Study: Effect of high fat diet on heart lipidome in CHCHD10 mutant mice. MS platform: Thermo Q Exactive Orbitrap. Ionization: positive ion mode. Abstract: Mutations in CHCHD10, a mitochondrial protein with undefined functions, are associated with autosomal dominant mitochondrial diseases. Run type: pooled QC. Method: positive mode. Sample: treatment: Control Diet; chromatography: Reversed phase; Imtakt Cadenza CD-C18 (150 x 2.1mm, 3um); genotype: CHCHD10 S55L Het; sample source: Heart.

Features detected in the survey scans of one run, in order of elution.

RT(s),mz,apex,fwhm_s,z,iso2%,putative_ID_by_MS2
426,464.3130,1.5e7,8,1,4,C23H47NO6P+
430,298.3463,1.4e7,10,1,-,
432,524.3706,5.0e7,10,1,5,LPC 18:0; C26H54NO7P [M+H]+
434,284.3307,1.0e7,9,1,2,C19H42N+
445,385.3780,1.1e7,9,1,4,
451,524.3702,2.7e9,10,1,5,
451,1047.7318,3.0e8,8,1,19,C52H109N2O14P2+
451,1069.7136,4.3e7,10,1,16,C52H108N2NaO14P2+
455,562.3254,2.5e7,16,1,8,
456,546.3515,8.2e7,16,1,7,
456,550.3853,3.4e7,10,1,6,
465,314.3409,9.0e6,12,1,3,
470,482.3233,2.3e8,10,1,4,
470,963.6386,3.9e7,7,1,16,
470,504.3051,2.6e7,12,1,4,
470,985.6204,1.1e7,9,1,14,C46H96N2NaO14P2+
476,340.3933,1.3e7,10,1,3,
476,696.5243,1.2e7,9,1,10,
485,652.4990,1.1e7,8,1,9,
496,608.4726,9.5e6,8,1,9,C32H66NO9+
499,538.3861,2.9e7,10,1,6,LPC 19:0; C27H56NO7P [M+H]+
503,885.3662,2.2e7,8,1,18,
503,902.3929,2.1e7,8,1,19,
511,456.4044,8.9e6,9,1,5,CAR 20:0; C27H53NO4 [M+H]+
512,466.3290,1.1e7,9,1,5,C23H48NO6P [M+H]+
552,552.4019,2.8e7,9,1,6,LPC 20:0; C28H58NO7P [M+H]+
577,368.4247,5.8e7,11,1,4,
752,338.3407,1.6e8,9,1,3,C22H44NO+
752,675.6743,8.4e7,9,1,13,C44H87N2O2+
785,878.5669,2.0e7,10,1,18,
815,778.5360,2.0e7,12,1,-,C44H76NO8P [M+H]+
823,854.5666,8.0e7,11,1,17,C50H81NO8P+
823,780.5511,4.3e7,11,1,13,C44H78NO8P [M+H]+
829,804.5511,5.1e7,23,1,-,C46H78NO8P [M+H]+
839,675.5417,9.9e6,14,1,10,C37H75N2O6P [M+H]+
845,790.5569,1.4e7,11,1,13,
845,795.5122,1.1e7,12,1,13,
853,808.5100,9.1e6,14,1,16,PS 38:6; C44H74NO10P [M+H]+
855,701.5567,6.0e7,13,1,10,C39H78N2O6P+
855,754.5355,2.8e7,12,1,12,
858,830.5667,1.6e9,13,1,16,
858,852.5476,6.1e7,15,1,-,
858,868.5223,1.6e7,15,1,-,
858,834.5247,9.1e6,15,1,18,
868,876.5566,4.1e7,12,1,16,
868,599.5017,3.0e7,12,1,10,
868,859.5299,1.7e7,12,1,20,
868,881.5120,1.4e7,12,1,19,
869,780.5513,1.2e8,17,1,-,C44H78NO8P [M+H]+
875,782.5618,2.1e7,17,1,11,
876,902.5723,4.5e7,13,1,16,PI 38:5; C47H81O13P [M+NH4]+
876,625.5173,2.8e7,13,1,11,C41H69O4+
876,885.5459,1.6e7,13,1,17,C47H81O13P [M+H]+
876,907.5277,1.5e7,14,1,18,C47H81O13P [M+Na]+
878,762.5047,3.0e7,13,1,12,C43H73NO8P+
878,804.5512,3.0e7,13,1,-,PC 38:7; C46H78NO8P [M+H]+
882,730.5360,1.3e8,12,1,12,C40H77NO8P+
882,880.5822,1.3e7,11,1,21,PC 44:11; C52H82NO8P [M+H]+
892,792.5515,1.9e7,12,1,14,C45H79NO8P+
893,575.5019,9.2e6,13,1,9,C37H67O4+
895,856.5819,4.2e7,15,1,16,C50H83NO8P+
895,778.5337,1.0e7,14,1,-,C42H78NO8P [M+Na]+
896,756.5516,3.0e8,21,1,13,
900,806.5671,1.4e9,14,1,15,C46H81NO8P+
900,828.5483,4.7e7,15,1,-,C46H80NO8P [M+Na]+
900,844.5227,1.1e7,15,1,20,C46H80KNO8P+
902,601.5176,1.1e7,14,1,10,C39H69O4+
903,878.5722,1.4e7,12,1,-,
908,832.5817,9.1e7,14,1,16,C48H82NO8P [M+H]+
910,780.5517,1.6e8,14,1,-,C44H78NO8P [M+H]+
910,788.5202,1.2e8,14,1,14,C45H75NO8P+
911,810.4998,1.5e7,14,1,14,
917,689.5575,4.7e7,14,1,10,
922,738.5050,2.1e7,11,1,13,C41H73NO8P+
922,856.5823,1.8e7,15,1,-,PC 42:9; C50H82NO8P [M+H]+
924,820.5220,1.2e7,18,1,38,
925,804.5484,5.2e7,19,1,-,
928,782.5673,2.4e9,15,1,13,
928,570.5459,1.2e7,11,1,13,
928,847.6015,9.9e6,12,1,11,
935,575.5021,2.4e7,12,1,9,C37H67O4+
935,768.5524,1.7e7,12,1,13,
936,764.5421,1.9e7,12,1,13,PG 34:2; C40H75O10P [M+NH4]+
940,719.5679,2.6e7,12,1,11,C39H79N2O7P [M+H]+
940,531.4067,1.4e7,22,1,6,C30H59O5S+
946,794.5663,1.2e7,19,1,16,C45H80NO8P [M+H]+
947,816.5872,9.2e6,11,1,13,PC O-40:8; C48H82NO7P [M+H]+
948,714.5053,1.6e7,13,1,14,C39H73NO8P+
951,764.5202,5.1e7,12,1,15,C43H75NO8P+
951,858.5981,4.8e7,11,1,16,C50H84NO8P [M+H]+
951,755.5547,2.3e7,15,-,-,
954,756.5522,1.5e8,32,-,-,C42H78NO8P [M+H]+
954,339.2885,1.5e7,12,1,3,
955,792.5731,1.4e7,12,1,-,C42H83NO10P+
957,854.5640,1.4e7,8,1,-,C48H82NO8P [M+Na]+
958,744.5520,4.3e7,11,1,11,C41H78NO8P [M+H]+
961,738.5043,1.0e7,11,1,-,C41H73NO8P+
964,828.5486,4.1e7,22,1,25,
966,806.5674,4.8e9,14,1,18,C46H81NO8P+
968,570.5459,2.8e7,12,1,6,
969,759.5866,1.4e7,12,1,12,
975,832.5821,7.1e8,15,1,16,C48H82NO8P [M+H]+
975,928.5884,3.1e7,11,1,21,PI 40:6; C49H83O13P [M+NH4]+
975,770.5671,2.2e7,19,1,-,C43H80NO8P [M+H]+
975,651.5331,1.7e7,12,1,14,
976,740.5205,8.0e7,11,1,15,PE 36:4; C41H74NO8P [M+H]+
976,911.5601,9.7e6,11,1,-,C49H84O13P+
978,764.5568,9.5e6,14,1,-,C44H78NO7P [M+H]+
979,854.5635,1.1e7,15,1,-,C48H82NO8P [M+Na]+
982,772.5256,5.6e7,12,1,14,C45H75NO7P+
986,792.5888,1.0e7,11,1,-,PC O-38:6; C46H82NO7P [M+H]+
987,706.5360,2.3e8,12,1,11,C38H76NO8P [M+H]+
987,725.5547,3.3e7,9,1,10,
991,703.5734,1.8e9,11,1,10,
991,858.5980,4.1e7,12,1,16,PC 42:8; C50H84NO8P [M+H]+
994,858.5251,1.4e7,11,1,17,C46H78NNaO10P+
995,836.5411,5.6e8,12,1,16,PS 40:6; C46H78NO10P [M+H]+
995,651.5336,1.3e7,13,1,11,
998,732.5520,5.3e8,13,1,12,
998,738.6451,1.7e8,13,1,11,
999,804.5495,1.5e7,9,1,-,
1000,577.5176,1.1e7,9,1,-,C37H69O4+
1002,782.5677,4.9e9,13,1,14,
1004,603.5332,9.2e6,12,1,-,C39H71O4+
1004,909.5439,9.2e6,16,1,12,
1007,627.5333,4.9e8,12,1,11,
1007,887.5621,2.6e8,12,1,15,
1008,904.5884,5.9e8,13,1,18,
1010,808.5826,1.7e9,13,1,15,
1010,729.5888,1.4e8,13,1,11,C41H82N2O6P+
1011,820.5822,1.3e7,13,1,19,C47H82NO8P [M+H]+
1011,930.6041,1.0e7,12,1,-,PI 40:5; C49H85O13P [M+NH4]+
1014,764.5206,1.1e9,11,1,13,PE 38:6; C43H74NO8P [M+H]+
1014,834.5978,8.3e7,26,1,14,PC 40:6; C48H84NO8P [M+H]+
1014,623.5019,1.5e7,11,1,-,
1017,748.5256,1.2e7,10,-,-,C43H75NO7P+
1019,790.5360,7.8e8,10,1,15,C45H77NO8P+
1020,790.5717,5.2e8,12,1,15,PC O-38:7; C46H80NO7P [M+H]+
1023,758.5678,6.4e9,14,1,13,PC 34:2; C42H80NO8P [M+H]+
1023,780.5501,1.7e7,13,1,-,C42H80NO8P [M+Na]+
1027,603.5334,6.5e7,13,1,11,C39H71O4+
1027,880.5889,6.5e7,12,1,15,PI 36:2; C45H83O13P [M+NH4]+
1027,863.5624,3.0e7,13,1,13,C45H83O13P [M+H]+
1028,812.5415,9.2e7,17,1,14,
1028,749.5320,2.8e7,13,-,-,C40H77O10P [M+H]+
1029,577.5177,1.2e8,13,1,9,C37H69O4+
1029,766.5571,7.2e7,13,1,12,PG 34:1; C40H77O10P [M+NH4]+
1030,816.5870,5.4e7,13,1,-,PC O-40:8; C48H82NO7P [M+H]+
1032,784.5829,3.9e9,14,1,13,
1032,820.5820,4.9e7,14,1,17,C47H82NO8P [M+H]+
1032,750.5337,1.2e7,14,1,-,
1033,838.5562,2.6e7,14,1,22,
1033,816.5512,1.1e7,14,-,-,
1034,784.6434,1.5e7,13,1,-,
1041,705.5887,1.2e8,10,1,12,C39H82N2O6P+
1041,796.5810,2.2e7,10,1,-,
1043,792.5876,6.2e8,10,1,14,PC O-38:6; C46H82NO7P [M+H]+
1043,835.6015,8.5e7,22,-,-,
1043,690.5057,1.5e7,11,1,12,
1044,740.5207,6.7e8,10,1,12,PE 36:4; C41H74NO8P [M+H]+
1044,860.6144,1.7e7,13,1,15,
1044,599.5022,1.1e7,10,1,-,
1046,818.6029,1.3e8,11,1,16,
1046,788.5420,8.4e7,13,1,-,PS 36:2; C42H78NO10P [M+H]+
1047,808.5826,1.2e9,11,1,-,
1048,720.5522,3.8e7,11,1,15,C39H79NO8P+
1049,766.5365,6.9e8,11,1,13,C43H77NO8P+
1049,625.5183,9.9e6,11,1,-,C41H70O5 [M+H-H2O]+
1050,930.6041,1.3e7,10,1,22,PI 40:5; C49H85O13P [M+NH4]+
1050,653.5496,9.6e6,10,1,-,
1052,753.6117,2.4e8,11,1,12,
1052,792.5521,2.6e7,17,1,15,C45H79NO8P+
1053,906.6041,1.5e8,11,1,14,PI 38:3; C47H85O13P [M+NH4]+
1053,629.5488,1.3e8,11,1,10,
1053,889.5777,6.3e7,10,1,20,C47H85O13P [M+H]+
1053,752.6049,1.7e7,12,-,-,
1054,717.5887,4.2e7,12,1,15,SM 35:1;O2; C40H81N2O6P [M+H]+
1056,766.5723,6.8e8,11,1,13,PC O-36:5; C44H80NO7P [M+H]+
1056,810.5962,4.5e8,23,1,14,C46H85NO8P+
1057,746.5678,8.8e7,12,1,10,C41H80NO8P [M+H]+
1057,716.5553,9.5e6,7,1,-,
1059,804.5875,9.0e6,12,1,-,C47H83NO7P+
1060,796.5823,2.9e8,10,1,13,C45H83NO8P+
1061,822.5978,3.7e7,11,1,17,C47H85NO8P+
1061,774.5897,1.4e7,10,-,-,
1063,716.5209,6.3e8,10,1,11,PE 34:2; C39H74NO8P [M+H]+
1063,575.5028,1.5e7,10,1,-,C37H67O4+
1064,692.5577,1.3e7,10,1,16,C38H79NO7P+
1065,743.6042,1.8e7,11,1,15,
1065,770.5078,1.0e7,15,1,-,
1067,607.5072,8.8e6,11,1,-,
1068,748.5258,1.4e9,11,1,12,
1069,742.5369,5.4e8,12,1,12,C41H77NO8P+
1069,838.5568,1.1e8,13,1,14,
1069,778.5354,5.5e7,10,1,13,PE 39:6; C44H76NO8P [M+H]+
1070,601.5184,1.1e7,12,1,-,C39H70O5 [M+H-H2O]+
1072,774.5411,7.7e8,11,1,14,C45H77NO7P+
1072,814.5569,3.5e7,12,1,12,
1072,718.5725,1.6e7,13,1,12,PC O-32:1; C40H80NO7P [M+H]+
1074,768.5882,3.4e8,9,1,14,
